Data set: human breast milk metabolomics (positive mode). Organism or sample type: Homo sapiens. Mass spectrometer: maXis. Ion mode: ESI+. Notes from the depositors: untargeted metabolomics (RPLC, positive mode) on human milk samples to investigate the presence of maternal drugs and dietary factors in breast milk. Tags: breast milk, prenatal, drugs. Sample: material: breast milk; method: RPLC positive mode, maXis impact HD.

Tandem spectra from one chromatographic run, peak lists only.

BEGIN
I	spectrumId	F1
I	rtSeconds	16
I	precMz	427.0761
| m/z | Abundance |
| --- | --- |
| 104.111 | 13 |
| 143.017 | 18 |
| 147.078 | 19 |
| 158.996 | 44 |
| 170.995 | 88 |
| 177.007 | 40 |
| 182.994 | 15 |
| 183.051 | 20 |
| 187.044 | 21 |
| 189.010 | 15 |
| 191.034 | 15 |
| 195.018 | 15 |
| 200.045 | 13 |
| 201.005 | 25 |
| 207.019 | 15 |
| 219.018 | 30 |
| 237.026 | 32 |
| 245.050 | 17 |
| 261.028 | 84 |
| 263.062 | 51 |
| 279.039 | 100 |
| 280.041 | 24 |
END

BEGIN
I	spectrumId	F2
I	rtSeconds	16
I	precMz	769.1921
| m/z | Abundance |
| --- | --- |
| 147.077 | 11 |
| 261.028 | 17 |
| 264.075 | 14 |
| 273.078 | 24 |
| 279.037 | 54 |
| 307.034 | 15 |
| 321.048 | 46 |
| 322.055 | 13 |
| 345.105 | 23 |
| 346.104 | 11 |
| 354.108 | 49 |
| 355.108 | 19 |
| 367.053 | 13 |
| 393.068 | 18 |
| 427.076 | 44 |
| 427.136 | 23 |
| 428.078 | 28 |
| 483.102 | 100 |
| 484.107 | 15 |
| 485.108 | 12 |
| 603.147 | 16 |
| 604.150 | 12 |
END

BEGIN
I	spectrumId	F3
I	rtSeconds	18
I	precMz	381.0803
| m/z | Abundance |
| --- | --- |
| 98.971 | 11 |
| 137.055 | 8 |
| 138.055 | 15 |
| 146.020 | 11 |
| 168.062 | 4 |
| 186.072 | 7 |
| 187.041 | 6 |
| 189.220 | 6 |
| 204.083 | 4 |
| 237.033 | 6 |
| 255.043 | 8 |
| 381.078 | 100 |
END

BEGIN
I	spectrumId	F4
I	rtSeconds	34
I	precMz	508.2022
| m/z | Abundance |
| --- | --- |
| 97.028 | 4 |
| 118.072 | 4 |
| 120.081 | 100 |
| 121.084 | 12 |
| 127.043 | 3 |
| 128.040 | 4 |
| 131.048 | 7 |
| 139.961 | 3 |
| 145.052 | 6 |
| 149.061 | 12 |
| 163.058 | 4 |
| 166.087 | 69 |
| 167.090 | 15 |
| 219.975 | 3 |
| 286.042 | 3 |
| 311.013 | 3 |
| 343.176 | 3 |
| 365.113 | 8 |
END

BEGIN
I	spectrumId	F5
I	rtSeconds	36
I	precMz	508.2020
| m/z | Abundance |
| --- | --- |
| 85.015 | 7 |
| 103.053 | 10 |
| 118.096 | 7 |
| 120.081 | 100 |
| 121.084 | 21 |
| 127.043 | 7 |
| 131.052 | 12 |
| 145.049 | 18 |
| 147.065 | 9 |
| 149.058 | 12 |
| 158.993 | 6 |
| 165.853 | 6 |
| 166.088 | 85 |
| 167.089 | 12 |
| 208.018 | 7 |
| 234.987 | 6 |
| 240.020 | 7 |
| 307.001 | 7 |
| 347.094 | 6 |
| 356.422 | 6 |
| 365.106 | 15 |
| 419.985 | 7 |
END

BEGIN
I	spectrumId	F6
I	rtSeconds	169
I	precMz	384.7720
| m/z | Abundance |
| --- | --- |
| 81.066 | 25 |
| 84.080 | 14 |
| 99.048 | 11 |
| 102.092 | 100 |
| 112.058 | 12 |
| 123.114 | 41 |
| 128.105 | 23 |
| 129.106 | 20 |
| 145.052 | 19 |
| 146.054 | 19 |
| 175.100 | 12 |
| 184.168 | 12 |
| 193.142 | 12 |
| 202.109 | 97 |
| 203.115 | 24 |
| 205.045 | 12 |
| 228.121 | 12 |
| 234.181 | 21 |
| 284.188 | 17 |
| 302.200 | 18 |
| 377.083 | 13 |
| 384.771 | 12 |
END

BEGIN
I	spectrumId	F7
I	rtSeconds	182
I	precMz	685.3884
| m/z | Abundance |
| --- | --- |
| 123.110 | 12 |
| 181.015 | 11 |
| 199.018 | 12 |
| 202.108 | 100 |
| 203.121 | 12 |
| 211.144 | 12 |
| 220.916 | 14 |
| 235.100 | 11 |
| 239.042 | 11 |
| 241.146 | 14 |
| 284.184 | 25 |
| 324.226 | 13 |
| 367.266 | 12 |
| 457.977 | 12 |
| 458.947 | 11 |
| 485.286 | 14 |
| 537.999 | 13 |
| 544.019 | 12 |
| 548.833 | 12 |
| 572.878 | 11 |
| 623.044 | 11 |
| 685.382 | 50 |
END

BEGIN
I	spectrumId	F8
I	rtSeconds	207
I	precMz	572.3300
| m/z | Abundance |
| --- | --- |
| 110.072 | 49 |
| 159.107 | 16 |
| 169.146 | 15 |
| 183.149 | 100 |
| 184.156 | 14 |
| 187.103 | 18 |
| 205.117 | 21 |
| 211.145 | 47 |
| 252.109 | 33 |
| 282.179 | 21 |
| 308.183 | 16 |
| 334.188 | 17 |
| 365.203 | 23 |
| 365.704 | 14 |
| 413.726 | 21 |
| 415.248 | 23 |
| 448.227 | 25 |
| 478.303 | 18 |
| 479.299 | 18 |
| 501.266 | 14 |
| 519.268 | 35 |
| 520.273 | 14 |
END

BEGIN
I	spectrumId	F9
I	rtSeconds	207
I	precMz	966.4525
| m/z | Abundance |
| --- | --- |
| 102.052 | 19 |
| 158.080 | 34 |
| 167.084 | 23 |
| 185.088 | 22 |
| 213.087 | 83 |
| 231.096 | 36 |
| 298.177 | 34 |
| 308.163 | 39 |
| 310.175 | 31 |
| 326.171 | 100 |
| 344.182 | 21 |
| 439.216 | 20 |
| 473.222 | 44 |
| 524.236 | 23 |
| 526.291 | 24 |
| 540.265 | 51 |
| 542.254 | 27 |
| 560.260 | 50 |
| 638.318 | 20 |
| 740.382 | 34 |
| 743.361 | 19 |
| 966.448 | 40 |
END

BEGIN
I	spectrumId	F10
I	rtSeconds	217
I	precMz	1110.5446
| m/z | Abundance |
| --- | --- |
| 86.096 | 5 |
| 98.910 | 6 |
| 120.085 | 6 |
| 132.990 | 6 |
| 182.886 | 7 |
| 183.151 | 12 |
| 184.151 | 5 |
| 187.147 | 6 |
| 189.124 | 11 |
| 211.145 | 23 |
| 219.117 | 6 |
| 274.182 | 5 |
| 284.166 | 6 |
| 286.177 | 100 |
| 287.178 | 12 |
| 299.136 | 6 |
| 384.278 | 6 |
| 666.858 | 5 |
| 784.337 | 6 |
| 833.863 | 6 |
| 856.290 | 6 |
| 961.453 | 7 |
END

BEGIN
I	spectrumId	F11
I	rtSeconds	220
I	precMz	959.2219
| m/z | Abundance |
| --- | --- |
| 86.096 | 5 |
| 171.115 | 4 |
| 183.150 | 26 |
| 189.124 | 13 |
| 211.144 | 41 |
| 212.145 | 4 |
| 276.121 | 3 |
| 286.177 | 100 |
| 287.179 | 23 |
| 288.183 | 3 |
| 385.243 | 6 |
| 858.403 | 7 |
| 858.901 | 8 |
END

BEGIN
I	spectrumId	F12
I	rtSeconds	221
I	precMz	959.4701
| m/z | Abundance |
| --- | --- |
| 141.106 | 5 |
| 143.118 | 9 |
| 172.093 | 5 |
| 183.150 | 20 |
| 184.158 | 7 |
| 189.122 | 10 |
| 211.145 | 29 |
| 217.089 | 6 |
| 243.160 | 5 |
| 286.176 | 100 |
| 287.175 | 22 |
| 288.180 | 5 |
| 301.158 | 6 |
| 302.103 | 5 |
| 341.231 | 7 |
| 660.856 | 5 |
| 674.348 | 5 |
| 680.375 | 5 |
| 793.416 | 7 |
| 858.907 | 6 |
| 888.677 | 5 |
| 930.425 | 7 |
END
